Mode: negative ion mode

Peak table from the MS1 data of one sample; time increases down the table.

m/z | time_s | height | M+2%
100.930 | 463 | 1.8e1 | -
235.925 | 463 | 4.9e0 | -
165.899 | 463 | 4.1e0 | -
138.013 | 463 | 3.0e0 | -
164.843 | 463 | 3.0e0 | -
173.864 | 464 | 9.1e0 | -
134.890 | 465 | 1.8e1 | -
219.863 | 465 | 5.1e0 | -
164.843 | 465 | 3.0e0 | -
101.938 | 466 | 7.8e0 | -
104.928 | 466 | 5.6e0 | -
437.718 | 466 | 3.0e0 | -
136.886 | 466 | 6.1e0 | -
143.865 | 466 | 5.3e0 | -
161.864 | 467 | 1.0e1 | -
262.850 | 467 | 7.9e0 | -
173.930 | 467 | 4.1e0 | -
175.870 | 467 | 3.0e0 | -
843.452 | 467 | 2.0e0 | -
499.090 | 467 | 2.0e0 | -
112.984 | 468 | 7.1e0 | -
469.772 | 469 | 6.1e0 | -
145.927 | 470 | 1.6e1 | -
322.835 | 470 | 3.0e0 | -
207.834 | 471 | 7.9e0 | -
129.867 | 471 | 6.1e0 | -
229.015 | 471 | 4.1e0 | -
272.808 | 471 | 3.0e0 | -
143.930 | 471 | 2.0e0 | -
205.847 | 471 | 4.1e0 | -
134.985 | 472 | 1.0e1 | -
162.892 | 472 | 4.1e0 | -
562.091 | 472 | 1.0e1 | -
117.927 | 473 | 1.9e1 | -
177.863 | 473 | 3.0e0 | -
149.910 | 473 | 3.0e0 | -
123.891 | 474 | 4.7e0 | -
225.892 | 474 | 4.1e0 | -
162.976 | 474 | 1.7e1 | -
179.840 | 474 | 4.1e0 | -
708.092 | 474 | 3.0e0 | -
125.930 | 475 | 1.1e1 | -
1289.344 | 475 | 2.0e0 | -
126.932 | 476 | 4.1e0 | -
104.929 | 476 | 3.0e0 | -
129.929 | 476 | 2.0e0 | -
183.013 | 476 | 1.7e1 | -
114.931 | 476 | 1.1e1 | -
162.898 | 476 | 4.1e0 | -
321.851 | 476 | 2.0e0 | -
102.948 | 477 | 2.3e1 | -
174.870 | 477 | 1.2e1 | -
103.914 | 477 | 1.0e1 | -
161.870 | 477 | 6.1e0 | -
143.992 | 477 | 5.1e0 | -
262.847 | 477 | 9.6e0 | -
118.930 | 477 | 6.1e0 | -
146.935 | 478 | 1.5e1 | -
533.130 | 479 | 9.1e0 | -
151.867 | 479 | 3.2e0 | -
1051.269 | 479 | 2.0e0 | -
137.004 | 479 | 3.5e1 | -
562.095 | 479 | 3.2e1 | -
145.931 | 479 | 1.2e1 | -
126.923 | 479 | 3.0e0 | -
173.866 | 480 | 1.4e1 | -
563.086 | 481 | 3.1e1 | -
141.866 | 481 | 8.9e0 | -
123.905 | 481 | 7.1e0 | -
122.893 | 481 | 5.1e0 | -
162.832 | 482 | 6.7e0 | -
170.827 | 482 | 6.1e0 | -
177.844 | 482 | 3.1e0 | -
206.969 | 482 | 2.2e1 | -
144.919 | 482 | 1.9e1 | -
134.985 | 482 | 1.0e1 | -
207.834 | 482 | 1.0e1 | -
118.901 | 483 | 3.1e0 | -
101.926 | 483 | 5.1e0 | -
157.863 | 483 | 5.0e0 | -
134.891 | 484 | 1.7e1 | -
143.947 | 484 | 3.0e0 | -
127.867 | 484 | 1.8e1 | -
206.976 | 484 | 1.5e1 | -
208.833 | 484 | 5.5e0 | -
118.941 | 484 | 5.3e0 | -
562.087 | 485 | 2.4e1 | -
135.895 | 485 | 9.1e0 | -
217.859 | 486 | 1.1e1 | -
207.837 | 486 | 7.1e0 | -
187.848 | 486 | 6.1e0 | -
378.756 | 486 | 5.1e0 | -
164.840 | 486 | 4.1e0 | -
133.008 | 486 | 3.0e0 | -
158.895 | 486 | 3.0e0 | -
173.871 | 487 | 1.3e1 | -
101.942 | 487 | 5.1e0 | -
151.922 | 487 | 3.0e0 | -
180.901 | 487 | 3.0e0 | -
117.925 | 487 | 2.1e1 | -
174.881 | 487 | 8.1e0 | -
159.862 | 488 | 1.1e1 | -
118.996 | 488 | 1.0e1 | -
215.866 | 488 | 8.6e0 | -
180.847 | 488 | 7.1e0 | -
378.782 | 489 | 4.1e0 | -
219.861 | 489 | 3.0e0 | -
144.927 | 489 | 1.2e1 | -
200.855 | 489 | 5.1e0 | -
102.947 | 490 | 2.5e1 | -
117.929 | 490 | 1.7e1 | -
206.972 | 491 | 1.6e1 | -
118.985 | 491 | 7.5e0 | -
150.909 | 491 | 4.1e0 | -
197.809 | 491 | 1.0e1 | -
140.878 | 491 | 4.1e0 | -
146.879 | 492 | 3.0e0 | -
127.901 | 492 | 3.0e0 | -
660.656 | 492 | 3.0e0 | -
117.927 | 492 | 1.9e1 | -
144.917 | 492 | 1.4e1 | -
125.925 | 493 | 1.7e1 | -
127.872 | 493 | 1.6e1 | -
562.098 | 493 | 1.5e1 | -
114.935 | 493 | 1.4e1 | -
168.840 | 493 | 7.8e0 | -
141.870 | 493 | 7.1e0 | -
134.893 | 493 | 1.7e1 | -
517.096 | 493 | 8.1e0 | -
951.335 | 493 | 3.0e0 | -
145.925 | 494 | 1.4e1 | -
171.873 | 494 | 4.1e0 | -
533.129 | 494 | 3.0e0 | -
130.886 | 494 | 3.0e0 | -
176.836 | 494 | 3.0e0 | -
206.818 | 494 | 3.0e0 | -
127.867 | 495 | 1.7e1 | -
162.982 | 495 | 1.7e1 | -
174.829 | 495 | 4.9e0 | -
153.872 | 495 | 7.1e0 | -
164.843 | 496 | 1.1e1 | -
1025.495 | 496 | 2.0e0 | -
563.094 | 496 | 1.6e1 | -
469.788 | 496 | 8.1e0 | -
151.872 | 496 | 4.1e0 | -
158.904 | 496 | 3.0e0 | -
114.932 | 497 | 1.0e1 | -
129.867 | 497 | 7.1e0 | -
534.090 | 497 | 4.1e0 | -
1499.156 | 497 | 2.0e0 | -
160.845 | 497 | 1.6e1 | -
173.868 | 497 | 1.1e1 | -
178.975 | 497 | 1.0e1 | -
141.871 | 497 | 7.1e0 | -
187.977 | 497 | 5.1e0 | -
182.896 | 497 | 3.0e0 | -
185.874 | 497 | 2.0e0 | -
146.934 | 498 | 1.3e1 | -
174.866 | 498 | 9.1e0 | -
117.923 | 499 | 2.3e1 | -
159.866 | 499 | 7.3e0 | -
134.986 | 499 | 1.1e1 | -
145.929 | 499 | 9.1e0 | -
227.133 | 499 | 3.0e0 | -
101.939 | 500 | 8.2e0 | -
207.831 | 500 | 8.1e0 | -
100.931 | 500 | 2.3e1 | -
113.925 | 500 | 5.1e0 | -
147.887 | 500 | 5.1e0 | -
126.881 | 500 | 4.1e0 | -
270.864 | 500 | 4.1e0 | -
426.083 | 500 | 3.0e0 | -
557.307 | 500 | 3.0e0 | -
103.920 | 501 | 1.4e1 | -
173.871 | 501 | 1.2e1 | -
677.110 | 501 | 3.0e0 | -
186.841 | 501 | 2.0e0 | -
150.909 | 501 | 4.1e0 | -
228.803 | 501 | 2.0e0 | -
162.834 | 502 | 1.2e1 | -
110.940 | 502 | 4.1e0 | -
128.872 | 502 | 3.0e0 | -
115.919 | 502 | 3.6e1 | -
159.863 | 502 | 1.1e1 | -
184.854 | 502 | 3.0e0 | -
125.874 | 503 | 3.3e1 | -
181.908 | 503 | 3.0e0 | -
160.838 | 504 | 1.8e1 | -
134.895 | 504 | 1.4e1 | -
146.936 | 504 | 1.4e1 | -
118.992 | 504 | 6.9e0 | -
119.907 | 504 | 3.0e0 | -
174.833 | 505 | 3.0e0 | -
161.912 | 505 | 3.0e0 | -
352.845 | 505 | 5.4e0 | -
405.266 | 506 | 9.1e0 | -
216.863 | 506 | 7.1e0 | -
164.842 | 506 | 6.4e0 | -
143.863 | 506 | 6.1e0 | -
318.961 | 506 | 4.1e0 | -
